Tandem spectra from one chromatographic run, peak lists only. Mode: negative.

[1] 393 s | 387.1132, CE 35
      m/e Intensity
===================
 341.0666       999
 342.9556        95
 369.0732        45
 344.0125        41

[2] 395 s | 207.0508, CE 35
      m/e Intensity
===================
 161.0563       999
 162.9444       229

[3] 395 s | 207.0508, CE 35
      m/e Intensity
===================
 163.0772       999
 164.8940       159
 180.8907       129
 160.8565        52

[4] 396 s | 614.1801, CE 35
      m/e Intensity
===================
 596.1060       999
 567.9299       932
 601.1067       652
 591.4962       510
 525.8752       473
 523.7610       470
 598.6408       391
 592.1574       218
 569.7448        99

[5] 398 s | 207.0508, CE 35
      m/e Intensity
===================
 161.0399       999
 162.9995       222

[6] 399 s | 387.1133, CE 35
      m/e Intensity
===================
 341.0388       999
 369.0540        45

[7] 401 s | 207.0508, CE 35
      m/e Intensity
===================
 160.9628       999
 163.0294       243

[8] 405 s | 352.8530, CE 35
      m/e Intensity
===================
 262.8293       999
 308.7953       145
 264.9408       123
 190.9057        90
 306.9822        53
 218.9079        50

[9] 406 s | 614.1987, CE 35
      m/e Intensity
===================
 604.5701       999
 567.8977       653
 581.9037       392
 551.5496       252
 523.9191       249
 549.6825       215
 568.9076       204
 479.0391       192

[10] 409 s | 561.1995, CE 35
      m/e Intensity
===================
 552.8310       999
 515.1769       810
 487.6743       662
 476.9507       405
 473.2917       300
 219.2585       213
 543.9818       211
 533.0711       106

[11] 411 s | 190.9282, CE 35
      m/e Intensity
===================
 146.8286       999

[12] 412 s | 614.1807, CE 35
      m/e Intensity
===================
 591.6476       999
 584.8815       993
 523.8307       891
 524.8238       881
 570.8354       594
 433.8094       570
 605.5034       466
 339.2817       323
 569.9837       272
 466.8524       265
 568.0933       213
 468.2714       153
 305.8929       102

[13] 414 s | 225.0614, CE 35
      m/e Intensity
===================
 179.0074       999
 206.9726       346
 181.0249       114

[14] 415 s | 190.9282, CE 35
      m/e Intensity
===================
 146.9442       999

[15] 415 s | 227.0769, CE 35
      m/e Intensity
===================
 181.0001       999
 210.9525        46

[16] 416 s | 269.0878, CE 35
      m/e Intensity
===================
 223.0468       999
 225.1675       146
 226.9550       109
 250.8876        91
 207.0721        66
 148.8517        55

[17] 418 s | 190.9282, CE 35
      m/e Intensity
===================
 146.8575       999

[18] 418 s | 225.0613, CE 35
      m/e Intensity
===================
 179.0188       999
 207.0369       433
 180.9062       231
 197.0604        43

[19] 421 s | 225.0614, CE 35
      m/e Intensity
===================
 179.0087       999
 206.9362       436
 180.8919       224

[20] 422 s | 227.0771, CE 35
      m/e Intensity
===================
 180.9679       999
 182.9599        60

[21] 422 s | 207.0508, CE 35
      m/e Intensity
===================
 163.0733       999
 164.9370       126
 180.9127        73
 146.8788        46

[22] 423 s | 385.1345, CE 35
      m/e Intensity
===================
 339.2181       999
 367.0026        45
 341.3687        45

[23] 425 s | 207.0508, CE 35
      m/e Intensity
===================
 160.9639       999
 163.0598       246

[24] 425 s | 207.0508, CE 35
      m/e Intensity
===================
 163.0204       999
 164.9878       160
 191.0196        89
 180.9277        76
 146.9819        50

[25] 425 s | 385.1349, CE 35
      m/e Intensity
===================
 339.1844       999
 340.9158        43

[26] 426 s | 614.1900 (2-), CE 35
      m/e Intensity
===================
 591.3913       999
 597.2780       592
 583.5588       589
 569.9749       524
 570.6491       458
 391.4695       395
 567.9191       367
 282.1786       366
 525.8162       281
 291.0511       206
 545.5344       139
 595.7746       111
 541.4350        84
 523.9581        77

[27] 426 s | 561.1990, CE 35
      m/e Intensity
===================
 512.6862       999
 488.8958       692
 543.5466       677
 515.6522       556
 380.9290       475
 470.7205       415
 514.6141       390
 516.6827       380
 533.9599       283
 488.0316       256
 540.8101       173
 505.8243       162
 474.3329        98
 415.7087        89

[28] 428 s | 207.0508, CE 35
      m/e Intensity
===================
 160.9453       999
 162.9994       231

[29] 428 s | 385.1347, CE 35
      m/e Intensity
===================
 339.1610       999

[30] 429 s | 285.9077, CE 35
      m/e Intensity
===================
 239.9927       999
 242.0658        87

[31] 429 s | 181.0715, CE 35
      m/e Intensity
===================
 162.9899       999
 118.9138       441
 136.9640       337
 100.9664       332
  88.9097       292
 112.9813       155
 143.0246        88
 161.0792        81
  84.9794        79
  71.0076        70
 148.9987        64
  72.9736        51
 125.0423        44

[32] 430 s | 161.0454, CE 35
      m/e Intensity
===================
 131.0562       999
  96.9675       518
  88.9862       509
 132.8894       338
 142.9359       306
  84.9977       301
  72.8983       194
 112.9073       133
  70.9741       120
 101.0515       114
  58.9241        95
  81.0529        86
 117.0518        75
  87.0156        54
 133.9215        54
 128.9498        41

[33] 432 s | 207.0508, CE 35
      m/e Intensity
===================
 161.0224       999
 163.0223       178

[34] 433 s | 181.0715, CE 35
      m/e Intensity
===================
 163.1062       999
 100.8719       430
  88.9220       393
 136.9656       286
 149.0075       156
 130.9456       146
 112.9975        82
  72.9828        77
 142.9929        75
  70.9086        61
 160.9951        59
  84.9789        58
 123.0528        42
 134.9263        41

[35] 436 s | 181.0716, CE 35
      m/e Intensity
===================
 163.0035       999
 136.9447       417
 100.9229       348
  88.9768       268
 118.9468       249
 142.8875       115
 113.0401       106
 130.9690       105
 148.9632        88
 161.0694        72
  86.9253        68

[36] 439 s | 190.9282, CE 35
      m/e Intensity
===================
 146.8288       999

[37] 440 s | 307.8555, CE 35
      m/e Intensity
===================
 263.8696       999
 261.2778        74
 217.8716        50
 262.1313        44

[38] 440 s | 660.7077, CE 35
      m/e Intensity
===================
 352.8907       999
 262.9066       225
 570.7725       121
 638.2259       116
 569.8332        89
 646.3084        80
 262.1305        60
 290.2769        53
 637.3080        47

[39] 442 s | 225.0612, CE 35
      m/e Intensity
===================
 178.9699       999
 206.9491       410
 180.9221       182

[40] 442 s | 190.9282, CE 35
      m/e Intensity
===================
 146.8802       999

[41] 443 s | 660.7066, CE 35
      m/e Intensity
===================
 353.0011       999
 262.8522       145
 628.6686       120
 642.6876       113
 526.8193        75
 617.0146        55

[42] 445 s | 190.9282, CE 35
      m/e Intensity
===================
 146.8573       999

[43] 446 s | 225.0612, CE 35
      m/e Intensity
===================
 178.9378       999
 207.0975       271
 180.9288       140
 164.8877        43

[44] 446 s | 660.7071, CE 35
      m/e Intensity
===================
 352.8079       999
 262.9168       147
 638.1046        84
 648.0623        56
 614.8623        54
 642.3203        53

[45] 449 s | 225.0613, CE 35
      m/e Intensity
===================
 179.0629       999
 207.1069       425
 180.9230       330
 205.1408        43

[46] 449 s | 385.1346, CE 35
      m/e Intensity
===================
 339.1954       999
 341.0190        41

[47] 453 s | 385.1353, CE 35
      m/e Intensity
===================
 339.1678       999
 366.9301        65
 317.1946        41

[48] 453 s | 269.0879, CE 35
      m/e Intensity
===================
 222.9681       999
 225.0420       149
 251.0500        82
 223.9209        72
 227.0634        59
 197.0186        57

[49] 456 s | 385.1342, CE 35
      m/e Intensity
===================
 339.2196       999
 340.9699        47

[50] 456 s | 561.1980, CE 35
      m/e Intensity
===================
 515.0695       999
 543.5248       544
 470.7990       367
 498.8930       291
 516.2542       287
 542.5994       274
 533.8506       227
 530.0272       220
 471.8201       121
 530.7278        91
 414.7603        55

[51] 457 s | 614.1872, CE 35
      m/e Intensity
===================
 569.8628       999
 540.5462       796
 524.1459       537
 567.8067       536
 552.6425       445
 546.8110       306
 545.9093       233
 591.3602       164

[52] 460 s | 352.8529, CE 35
      m/e Intensity
===================
 262.8518       999
 264.8646       216
 307.1068       118
 308.8836       106
 218.8846        61
 334.7947        51

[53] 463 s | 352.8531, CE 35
      m/e Intensity
===================
 262.9053       999
 308.8723       239
 264.9333       137
 306.8869       119
 190.9368        99
 334.8137        79
 218.8563        60

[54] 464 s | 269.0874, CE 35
      m/e Intensity
===================
 223.0327       999
 224.9264       363
 250.9232       125
 201.1008        77
 149.0277        76
 225.8151        47
 137.1073        45

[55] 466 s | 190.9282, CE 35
      m/e Intensity
===================
 146.8701       999

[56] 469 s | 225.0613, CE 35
      m/e Intensity
===================
 178.9414       999
 207.0162       244
 180.8934       211
 154.1813        43

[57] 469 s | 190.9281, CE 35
      m/e Intensity
===================
 146.8617       999

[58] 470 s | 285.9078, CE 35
      m/e Intensity
===================
 239.8931       999
 242.0666        96

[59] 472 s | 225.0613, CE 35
      m/e Intensity
===================
 179.0714       999
 207.0198       376
 181.0169        78
 135.0454        41

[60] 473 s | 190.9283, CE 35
      m/e Intensity
===================
 146.8756       999

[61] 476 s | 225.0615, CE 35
      m/e Intensity
===================
 179.0258       999
 206.9534       279
 181.0633       188
 196.9951        53

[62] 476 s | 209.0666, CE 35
      m/e Intensity
===================
 163.0757       999
 164.8776       176
 180.9574       117
 146.9230        43

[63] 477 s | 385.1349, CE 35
      m/e Intensity
===================
 339.2018       999

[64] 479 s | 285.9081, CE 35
      m/e Intensity
===================
 239.9901       999
 242.0069        65

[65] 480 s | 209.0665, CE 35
      m/e Intensity
===================
 162.9666       999
 164.9942       216
 180.8243       124
 191.0264       105
 146.9537       102

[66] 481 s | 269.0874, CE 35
      m/e Intensity
===================
 223.1321       999
 225.0185       332
 250.8886       269
 241.1718        86
 168.8351        48

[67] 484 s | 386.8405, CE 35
      m/e Intensity
===================
 341.0161       999
 340.2307       165
 368.7882       103
 342.8176        45

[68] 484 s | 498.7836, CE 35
      m/e Intensity
===================
 352.8489       999
 191.0330       601
 452.9605       521
 417.3196       204
 424.6987       175
 430.8683       148
 444.0312       110
 408.7480        96
 475.2807        93
 468.9502        77
 264.9905        69
 400.9815        62
 475.9044        59
 407.4243        48
 147.0675        48

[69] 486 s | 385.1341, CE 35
      m/e Intensity
===================
 339.1739       999
 375.7580        57

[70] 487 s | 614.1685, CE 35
      m/e Intensity
===================
 595.5268       999
 570.8821       703
 443.2017       199
 606.3152       198
 567.8517       182
 569.4326       122
 568.4726       116
 571.7667        80

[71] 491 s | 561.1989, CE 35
      m/e Intensity
===================
 517.4807       999
 514.7679       883
 542.7961       757
 499.9699       681
 515.9772       459
 370.2769       391
 477.2225       371
 472.8694       354
 559.3563       353
 470.7629       353
 516.6597       188
 498.9151       188
 532.6860       174
 305.1336       146
 335.0760       121

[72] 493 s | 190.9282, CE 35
      m/e Intensity
===================
 146.8401       999

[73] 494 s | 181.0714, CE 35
      m/e Intensity
===================
 162.9836       999
 100.8896       434
 118.9682       386
 136.9906       281
  88.9431       220
 112.9429       139
 142.9317       130
 148.8880        82
 130.9889        76
  70.9686        63
 160.9939        49

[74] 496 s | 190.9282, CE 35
      m/e Intensity
===================
 146.8296       999

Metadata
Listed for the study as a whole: Petroselinum crispum, blank sample
Instrument: LTQ-FT (Thermo Fisher Scientific)
Sample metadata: organism: Petroselinum crispum; tissue: root; treatment: cultivation shelf grown, 15N labeled
Title: LC-MS analysis of parsley
